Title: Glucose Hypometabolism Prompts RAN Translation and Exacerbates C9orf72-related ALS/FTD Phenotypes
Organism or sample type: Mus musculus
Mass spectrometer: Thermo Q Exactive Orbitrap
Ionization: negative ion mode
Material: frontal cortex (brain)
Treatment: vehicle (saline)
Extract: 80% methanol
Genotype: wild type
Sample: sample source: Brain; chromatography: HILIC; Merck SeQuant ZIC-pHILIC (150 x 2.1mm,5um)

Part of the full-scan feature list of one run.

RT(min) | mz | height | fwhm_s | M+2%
9.30 | 404.938 | 8.5e4 | 7 | -
9.30 | 390.981 | 7.7e4 | 13 | -
9.30 | 372.970 | 7.1e4 | 11 | -
9.30 | 234.999 | 6.4e4 | 7 | -
9.30 | 139.007 | 3.7e4 | 18 | -
9.30 | 259.130 | 3.2e4 | 16 | -
9.30 | 362.969 | 2.8e4 | 9 | -
9.30 | 480.122 | 2.7e4 | 5 | -
9.30 | 447.971 | 2.6e4 | 5 | -
9.30 | 198.008 | 2.3e4 | 6 | -
9.33 | 305.081 | 3.9e5 | 11 | -
9.33 | 275.054 | 2.3e5 | 11 | 29
9.33 | 99.006 | 1.9e5 | 36 | -
9.33 | 267.072 | 1.6e5 | 21 | -
9.33 | 300.870 | 1.2e5 | 9 | -
9.33 | 217.836 | 8.1e4 | 16 | -
9.33 | 436.112 | 6.1e4 | 6 | -
9.33 | 431.104 | 6.0e4 | 11 | -
9.33 | 223.039 | 5.1e4 | 26 | -
9.33 | 369.993 | 4.9e4 | 6 | -
9.33 | 338.004 | 3.6e4 | 7 | -
9.33 | 382.995 | 3.5e4 | 9 | -
9.33 | 363.070 | 3.1e4 | 5 | -
9.33 | 335.075 | 2.5e4 | 5 | -
9.33 | 371.974 | 2.4e4 | 9 | -
9.35 | 393.080 | 4.0e5 | 6 | -
9.35 | 217.083 | 2.5e5 | 12 | -
9.35 | 327.012 | 2.3e5 | 9 | -
9.35 | 300.921 | 2.1e5 | 11 | -
9.35 | 164.038 | 1.8e5 | 15 | -
9.35 | 145.062 | 1.2e5 | 33 | -
9.35 | 398.119 | 1.2e5 | 10 | -
9.35 | 253.009 | 8.5e4 | 10 | -
9.35 | 344.038 | 7.7e4 | 6 | -
9.35 | 253.093 | 5.7e4 | 14 | -
9.35 | 316.739 | 5.2e4 | 11 | -
9.35 | 125.900 | 4.5e4 | 14 | -
9.35 | 279.098 | 4.4e4 | 11 | -
9.35 | 361.054 | 4.3e4 | 7 | -
9.35 | 256.019 | 4.2e4 | 14 | -
9.35 | 302.001 | 4.2e4 | 7 | -
9.35 | 338.099 | 3.5e4 | 7 | -
9.35 | 317.947 | 3.3e4 | 10 | -
9.35 | 404.123 | 3.3e4 | 9 | -
9.35 | 400.098 | 2.7e4 | 7 | -
9.35 | 118.014 | 2.5e4 | 26 | -
9.37 | 302.073 | 1.9e5 | 9 | -
9.37 | 215.837 | 1.4e5 | 17 | -
9.37 | 421.028 | 1.0e5 | 10 | -
9.37 | 366.989 | 1.0e5 | 7 | -
9.37 | 320.062 | 8.9e4 | 13 | -
9.37 | 241.094 | 7.9e4 | 11 | -
9.37 | 410.098 | 6.9e4 | 7 | -
9.37 | 388.055 | 5.3e4 | 7 | -
9.37 | 487.147 | 5.1e4 | 7 | -
9.37 | 356.065 | 5.1e4 | 9 | -
9.37 | 215.033 | 3.7e4 | 13 | -
9.37 | 420.031 | 3.0e4 | 6 | -
9.37 | 367.099 | 2.8e4 | 6 | -
9.37 | 150.056 | 2.8e4 | 54 | -
9.37 | 128.010 | 2.4e4 | 10 | -
9.37 | 172.061 | 2.3e4 | 32 | -
9.39 | 221.066 | 1.0e5 | 29 | -
9.39 | 365.036 | 8.1e4 | 25 | -
9.39 | 188.905 | 7.7e4 | 14 | -
9.39 | 232.094 | 7.3e4 | 12 | -
9.39 | 469.167 | 5.6e4 | 10 | -
9.39 | 270.046 | 4.4e4 | 10 | -
9.39 | 98.967 | 4.1e4 | 17 | -
9.39 | 574.223 | 4.0e4 | 7 | -
9.39 | 338.055 | 3.8e4 | 8 | -
9.39 | 237.008 | 3.5e4 | 17 | -
9.39 | 146.082 | 3.0e4 | 12 | -
9.39 | 89.030 | 2.6e4 | 16 | -
9.39 | 163.003 | 2.5e4 | 87 | -
9.39 | 274.177 | 2.4e4 | 8 | -
9.41 | 175.072 | 2.0e5 | 11 | -
9.41 | 318.096 | 9.4e4 | 10 | -
9.41 | 784.149 | 9.3e4 | 15 | -
9.41 | 124.007 | 8.3e4 | 19 | -
9.41 | 286.069 | 4.7e4 | 11 | -
9.41 | 242.052 | 2.6e4 | 5 | -
9.43 | 179.056 | 3.2e5 | 33 | -
9.43 | 324.057 | 2.2e5 | 8 | -
9.43 | 347.025 | 1.0e5 | 18 | -
9.43 | 431.141 | 6.7e4 | 7 | -
9.43 | 177.034 | 6.2e4 | 31 | -
9.43 | 364.052 | 3.7e4 | 16 | -
9.43 | 201.124 | 3.3e4 | 10 | -
9.43 | 238.108 | 3.0e4 | 19 | -
9.43 | 797.318 | 2.9e4 | 6 | -
9.43 | 226.801 | 2.6e4 | 19 | -
9.43 | 479.199 | 2.6e4 | 5 | -
9.43 | 319.091 | 2.4e4 | 5 | -
9.45 | 573.219 | 1.8e5 | 10 | -
9.45 | 306.046 | 1.4e5 | 8 | -
9.45 | 644.267 | 1.3e5 | 8 | -
9.45 | 775.336 | 1.2e5 | 8 | -
9.45 | 171.006 | 9.4e4 | 12 | -
9.45 | 338.120 | 7.5e4 | 12 | -
9.45 | 413.131 | 7.2e4 | 7 | -
9.45 | 540.216 | 6.2e4 | 11 | -
9.45 | 125.024 | 6.2e4 | 120 | -
9.45 | 203.104 | 4.6e4 | 8 | -
9.45 | 171.102 | 4.5e4 | 53 | -
9.45 | 671.285 | 3.8e4 | 8 | -
9.45 | 79.031 | 3.4e4 | 8 | -
9.45 | 906.405 | 3.4e4 | 5 | -
9.47 | 292.072 | 3.3e5 | 11 | 27
9.47 | 346.127 | 1.3e5 | 11 | -
9.47 | 344.053 | 9.0e4 | 11 | -
9.47 | 116.934 | 7.1e4 | 151 | -
9.47 | 304.068 | 5.7e4 | 11 | -
9.47 | 183.024 | 4.4e4 | 11 | -
9.47 | 150.002 | 3.9e4 | 56 | -
9.47 | 214.044 | 2.7e4 | 19 | -
9.49 | 89.047 | 1.0e5 | 23 | -
9.49 | 119.039 | 4.1e4 | 42 | -
9.49 | 322.078 | 2.7e4 | 12 | -
9.51 | 112.040 | 8.4e4 | 101 | -
9.51 | 310.125 | 8.0e4 | 20 | -
9.51 | 125.900 | 8.0e4 | 14 | -
9.51 | 228.039 | 7.2e4 | 20 | -
9.51 | 88.035 | 4.6e4 | 15 | -
9.51 | 139.051 | 3.6e4 | 79 | -
9.51 | 182.046 | 2.7e4 | 73 | -
9.53 | 649.303 | 4.0e5 | 10 | -
9.53 | 127.051 | 3.0e5 | 5 | -
9.53 | 149.045 | 2.9e5 | 28 | -
9.53 | 518.234 | 2.7e5 | 8 | -
9.53 | 370.146 | 2.3e5 | 16 | -
9.53 | 342.054 | 2.0e5 | 15 | -
9.53 | 780.372 | 1.1e5 | 10 | -
9.53 | 237.124 | 8.8e4 | 42 | -
9.53 | 911.442 | 7.3e4 | 8 | -
9.53 | 112.015 | 3.6e4 | 85 | -
9.53 | 135.050 | 3.2e4 | 62 | -
9.53 | 323.073 | 2.8e4 | 7 | -
9.55 | 89.047 | 1.1e5 | 13 | -
9.55 | 245.043 | 6.9e4 | 11 | -
9.55 | 139.015 | 6.2e4 | 122 | -
9.55 | 182.032 | 5.4e4 | 11 | -
9.55 | 559.246 | 4.2e4 | 8 | -
9.55 | 295.996 | 3.9e4 | 8 | -
9.55 | 170.046 | 3.2e4 | 11 | -
9.55 | 175.061 | 2.6e4 | 10 | -
9.57 | 89.037 | 1.7e5 | 13 | -
9.57 | 169.098 | 1.0e5 | 34 | -
9.57 | 322.089 | 8.5e4 | 23 | -
9.57 | 321.105 | 8.2e4 | 14 | -
9.57 | 299.105 | 7.4e4 | 8 | -
9.57 | 341.149 | 6.9e4 | 28 | -
9.57 | 123.056 | 5.4e4 | 96 | -
9.57 | 202.083 | 5.2e4 | 6 | -
9.57 | 127.897 | 4.6e4 | 64 | -
9.57 | 279.035 | 4.2e4 | 13 | -
9.57 | 284.110 | 2.3e4 | 17 | -
9.58 | 166.039 | 3.9e5 | 12 | -
9.58 | 211.083 | 2.1e5 | 12 | -
9.58 | 187.097 | 1.9e5 | 12 | -
9.58 | 916.478 | 1.6e5 | 8 | -
9.58 | 262.128 | 1.4e5 | 12 | -
9.58 | 97.028 | 1.1e5 | 12 | -
9.58 | 299.087 | 9.4e4 | 23 | -
9.58 | 125.900 | 8.8e4 | 11 | -
9.58 | 159.066 | 6.6e4 | 62 | -
9.58 | 297.046 | 5.9e4 | 17 | -
9.58 | 151.040 | 5.8e4 | 91 | -
9.58 | 690.316 | 5.7e4 | 6 | -
9.58 | 228.064 | 5.0e4 | 17 | -
9.58 | 115.076 | 4.6e4 | 35 | -
9.58 | 351.163 | 4.3e4 | 8 | -
9.58 | 159.030 | 3.7e4 | 32 | -
9.58 | 72.707 | 3.4e4 | 7 | -
9.58 | 284.267 | 2.9e4 | 37 | -
9.60 | 253.130 | 3.4e5 | 12 | -
9.60 | 297.108 | 1.8e5 | 12 | -
9.60 | 226.050 | 1.7e5 | 14 | -
9.60 | 122.025 | 1.4e5 | 44 | -
9.60 | 168.036 | 1.3e5 | 12 | -
9.60 | 220.094 | 1.1e5 | 13 | -
9.60 | 284.117 | 1.1e5 | 21 | -
9.60 | 288.051 | 4.9e4 | 19 | -
9.60 | 359.099 | 3.2e4 | 13 | -
9.62 | 130.023 | 3.7e5 | 7 | -
9.62 | 130.101 | 3.6e5 | 14 | -
9.62 | 88.038 | 3.0e5 | 10 | -
9.62 | 88.043 | 2.5e5 | 14 | -
9.62 | 88.019 | 1.5e5 | 16 | -
9.62 | 188.020 | 4.7e4 | 29 | -
9.62 | 304.981 | 3.1e4 | 6 | -
9.62 | 213.026 | 3.1e4 | 32 | -
9.62 | 414.182 | 2.9e4 | 12 | -
9.64 | 211.039 | 1.8e5 | 11 | -
9.64 | 304.027 | 1.3e5 | 29 | -
9.64 | 283.029 | 1.1e5 | 14 | -
9.64 | 135.045 | 7.0e4 | 115 | -
9.64 | 136.040 | 5.9e4 | 117 | -
9.64 | 190.072 | 5.4e4 | 11 | -
9.64 | 213.068 | 5.2e4 | 21 | -
9.66 | 293.997 | 1.1e5 | 21 | -
9.66 | 215.115 | 1.0e5 | 13 | -
9.66 | 248.071 | 9.4e4 | 16 | -
9.66 | 301.067 | 4.4e4 | 5 | -
9.66 | 250.072 | 3.5e4 | 13 | -
9.66 | 201.077 | 3.4e4 | 30 | -
9.66 | 162.041 | 3.4e4 | 32 | -
9.66 | 273.120 | 3.3e4 | 19 | -
9.66 | 246.044 | 2.8e4 | 10 | -
9.68 | 113.048 | 1.0e5 | 29 | -
9.68 | 238.050 | 5.2e4 | 13 | -
9.68 | 112.055 | 4.5e4 | 28 | -
9.68 | 166.051 | 4.3e4 | 29 | -
9.68 | 97.004 | 3.3e4 | 24 | -
9.68 | 276.018 | 2.4e4 | 13 | -
9.70 | 130.052 | 2.6e5 | 6 | -
9.70 | 228.081 | 2.6e5 | 13 | -
9.70 | 152.044 | 1.4e5 | 30 | -
9.70 | 676.321 | 7.8e4 | 19 | -
9.70 | 302.054 | 7.4e4 | 13 | -
9.70 | 249.120 | 7.3e4 | 12 | -
9.70 | 359.150 | 6.2e4 | 12 | -
9.70 | 239.140 | 5.1e4 | 48 | -
9.70 | 313.004 | 4.3e4 | 14 | -
9.70 | 326.109 | 4.3e4 | 12 | -
9.70 | 101.061 | 3.5e4 | 55 | -
9.70 | 807.391 | 3.2e4 | 17 | -
9.70 | 361.007 | 3.2e4 | 10 | -
9.70 | 586.095 | 3.1e4 | 7 | -
9.70 | 175.013 | 3.1e4 | 12 | -
9.72 | 161.056 | 2.8e5 | 11 | -
9.72 | 118.044 | 4.8e4 | 8 | -
9.72 | 112.012 | 3.5e4 | 25 | -
9.72 | 250.056 | 3.1e4 | 60 | -
9.72 | 366.121 | 2.9e4 | 7 | -
9.72 | 187.072 | 2.3e4 | 11 | -
9.74 | 125.018 | 3.2e5 | 13 | -
9.74 | 189.040 | 2.8e5 | 12 | 12
9.74 | 214.039 | 1.9e5 | 13 | -
9.74 | 358.135 | 1.3e5 | 12 | -
9.74 | 122.024 | 1.2e5 | 5 | -
9.74 | 378.104 | 8.5e4 | 12 | -
9.74 | 290.088 | 8.2e4 | 13 | -
9.74 | 545.252 | 7.7e4 | 20 | -
9.74 | 164.035 | 3.9e4 | 61 | -
9.74 | 98.007 | 3.9e4 | 10 | -
9.74 | 222.024 | 2.9e4 | 8 | -
9.74 | 127.998 | 2.3e4 | 7 | -
9.74 | 139.040 | 2.2e4 | 6 | -
9.76 | 108.020 | 2.8e5 | 20 | -
9.76 | 110.036 | 2.8e5 | 42 | -
9.76 | 125.047 | 1.2e5 | 16 | -
9.76 | 170.043 | 8.9e4 | 10 | -
9.76 | 96.020 | 6.7e4 | 14 | -
9.76 | 318.012 | 6.4e4 | 11 | -
9.76 | 169.007 | 4.6e4 | 11 | -
9.76 | 98.036 | 4.3e4 | 20 | -
9.76 | 353.083 | 3.5e4 | 8 | -
9.76 | 127.034 | 3.2e4 | 27 | -
9.76 | 259.104 | 3.2e4 | 7 | -
9.76 | 394.146 | 3.1e4 | 8 | -
9.76 | 124.051 | 2.6e4 | 11 | -
9.76 | 130.998 | 2.5e4 | 24 | -
9.78 | 298.114 | 3.9e5 | 11 | -
9.78 | 328.078 | 2.6e5 | 11 | -
9.78 | 72.009 | 2.4e5 | 11 | -
9.78 | 141.980 | 1.8e5 | 12 | -
9.78 | 346.089 | 1.6e5 | 13 | -
9.78 | 212.023 | 1.4e5 | 10 | -
9.78 | 283.068 | 1.2e5 | 11 | -
9.78 | 436.164 | 1.1e5 | 11 | -
9.78 | 119.048 | 1.0e5 | 11 | -
9.78 | 130.014 | 1.0e5 | 25 | -
9.78 | 245.114 | 1.0e5 | 11 | -
9.78 | 300.002 | 9.5e4 | 10 | -
9.78 | 323.072 | 7.9e4 | 10 | -
9.78 | 155.059 | 6.4e4 | 11 | -
9.78 | 83.014 | 6.3e4 | 53 | -
9.78 | 259.091 | 6.2e4 | 11 | -
9.78 | 327.104 | 5.5e4 | 11 | -
9.78 | 232.094 | 5.4e4 | 11 | -
9.78 | 228.009 | 5.3e4 | 63 | -
9.78 | 230.067 | 4.9e4 | 11 | -
9.78 | 94.030 | 4.4e4 | 72 | -
9.78 | 215.092 | 3.0e4 | 30 | -
9.78 | 280.067 | 2.9e4 | 6 | -
9.78 | 406.902 | 2.9e4 | 19 | -
9.78 | 199.170 | 2.8e4 | 29 | -
9.78 | 589.216 | 2.5e4 | 6 | -
9.78 | 138.056 | 2.3e4 | 21 | -
9.80 | 271.102 | 2.2e5 | 13 | -
9.80 | 85.029 | 2.1e5 | 65 | -
9.80 | 242.016 | 1.6e5 | 8 | -
9.80 | 122.976 | 1.0e5 | 27 | -
9.80 | 88.044 | 1.0e5 | 22 | -
9.80 | 294.013 | 8.9e4 | 10 | -
9.80 | 72.993 | 7.9e4 | 66 | -
9.80 | 305.062 | 6.2e4 | 10 | -
9.80 | 188.067 | 6.1e4 | 10 | -
9.80 | 128.046 | 5.4e4 | 28 | -
9.80 | 262.056 | 5.1e4 | 10 | -
9.80 | 184.028 | 5.1e4 | 8 | -
9.80 | 215.032 | 4.7e4 | 7 | -
9.80 | 179.035 | 4.4e4 | 91 | -
9.80 | 167.035 | 3.5e4 | 32 | -
9.80 | 335.066 | 3.2e4 | 8 | -
9.80 | 144.006 | 2.7e4 | 13 | -
9.82 | 226.012 | 1.6e5 | 77 | -
9.82 | 293.016 | 1.2e5 | 8 | -
9.82 | 187.109 | 1.1e5 | 12 | -
9.82 | 253.031 | 1.1e5 | 19 | -
9.82 | 135.024 | 8.9e4 | 5 | -
9.82 | 132.868 | 6.6e4 | 19 | -
9.82 | 309.131 | 6.5e4 | 11 | -
9.82 | 123.009 | 5.3e4 | 113 | -
9.82 | 176.056 | 4.9e4 | 13 | -
9.82 | 86.025 | 4.5e4 | 35 | -
9.82 | 262.074 | 3.9e4 | 5 | -
9.82 | 124.988 | 3.1e4 | 14 | -
9.82 | 168.030 | 2.9e4 | 31 | -
9.82 | 277.104 | 2.7e4 | 12 | -
9.82 | 324.057 | 2.6e4 | 10 | -
9.82 | 256.991 | 2.6e4 | 22 | -
9.84 | 235.953 | 2.9e5 | 17 | -
9.84 | 328.027 | 2.5e5 | 15 | 19
9.84 | 135.024 | 1.2e5 | 8 | -
9.84 | 307.113 | 1.0e5 | 13 | -
9.84 | 134.988 | 8.3e4 | 11 | -
9.84 | 305.011 | 6.6e4 | 8 | -
9.84 | 200.053 | 5.7e4 | 15 | -
9.84 | 369.993 | 5.1e4 | 12 | -
9.84 | 135.020 | 3.7e4 | 22 | -
9.84 | 345.105 | 3.5e4 | 19 | -
9.84 | 334.125 | 3.3e4 | 8 | -
9.84 | 159.041 | 3.1e4 | 13 | -
9.84 | 236.953 | 3.0e4 | 11 | -
9.84 | 109.029 | 2.5e4 | 12 | -
9.86 | 122.025 | 1.4e5 | 6 | -
9.86 | 100.004 | 1.0e5 | 123 | -
9.86 | 156.066 | 9.1e4 | 69 | -
9.86 | 295.102 | 5.0e4 | 12 | -
9.86 | 223.082 | 3.6e4 | 12 | -
9.86 | 375.114 | 3.6e4 | 8 | -
9.86 | 315.093 | 3.4e4 | 8 | -
9.86 | 92.975 | 2.5e4 | 11 | -
9.86 | 99.045 | 2.3e4 | 23 | -
9.88 | 279.052 | 9.9e4 | 8 | -
9.88 | 174.992 | 4.6e4 | 24 | -
9.88 | 165.067 | 3.4e4 | 27 | -
9.88 | 236.065 | 3.3e4 | 13 | -
9.88 | 365.116 | 3.0e4 | 10 | -
9.88 | 424.154 | 2.9e4 | 7 | -
9.88 | 278.056 | 2.7e4 | 6 | -
9.88 | 237.950 | 2.5e4 | 12 | -
9.88 | 155.071 | 2.3e4 | 13 | -
9.88 | 122.033 | 2.3e4 | 23 | -
9.91 | 309.046 | 3.5e5 | 11 | -
9.91 | 334.991 | 3.4e5 | 11 | -
9.91 | 239.003 | 2.7e5 | 12 | -
9.91 | 316.980 | 2.1e5 | 13 | -
9.91 | 309.994 | 1.2e5 | 10 | -
9.91 | 326.072 | 9.9e4 | 10 | -
9.91 | 310.992 | 9.3e4 | 11 | -
9.91 | 333.995 | 7.7e4 | 12 | -
9.91 | 271.067 | 5.2e4 | 6 | -
9.91 | 335.042 | 5.2e4 | 11 | -
9.91 | 144.078 | 4.7e4 | 10 | -
9.91 | 118.023 | 4.1e4 | 30 | -
9.91 | 194.996 | 3.9e4 | 9 | -
9.91 | 112.048 | 2.8e4 | 10 | -
9.91 | 234.976 | 2.3e4 | 11 | -
9.93 | 386.972 | 2.3e5 | 10 | -
9.93 | 173.957 | 8.5e4 | 19 | -
9.93 | 232.924 | 7.7e4 | 13 | -
9.93 | 125.900 | 7.4e4 | 24 | -
9.93 | 238.007 | 7.2e4 | 13 | -
9.93 | 154.947 | 6.1e4 | 17 | -
9.93 | 179.014 | 5.2e4 | 26 | -
9.93 | 202.083 | 4.5e4 | 13 | -
9.93 | 171.139 | 4.1e4 | 79 | -
9.93 | 286.912 | 3.8e4 | 11 | -
9.93 | 394.957 | 3.7e4 | 9 | -
9.93 | 398.094 | 3.0e4 | 6 | -
9.93 | 281.051 | 3.0e4 | 9 | -
9.93 | 207.030 | 2.9e4 | 21 | -
9.93 | 127.998 | 2.4e4 | 12 | -
9.93 | 143.021 | 2.3e4 | 27 | -
9.95 | 182.997 | 1.2e5 | 17 | -
9.95 | 365.036 | 6.2e4 | 19 | -
9.95 | 261.063 | 4.1e4 | 7 | -
9.95 | 158.910 | 3.7e4 | 14 | -
9.95 | 336.898 | 3.1e4 | 13 | -
9.95 | 258.921 | 2.5e4 | 12 | -
9.97 | 154.018 | 1.1e5 | 11 | -
9.97 | 281.977 | 1.0e5 | 7 | -
9.97 | 313.931 | 6.6e4 | 13 | -
9.97 | 174.954 | 6.3e4 | 16 | -
9.97 | 376.136 | 6.2e4 | 10 | -
9.97 | 160.061 | 4.9e4 | 24 | -
9.97 | 98.967 | 4.1e4 | 28 | -
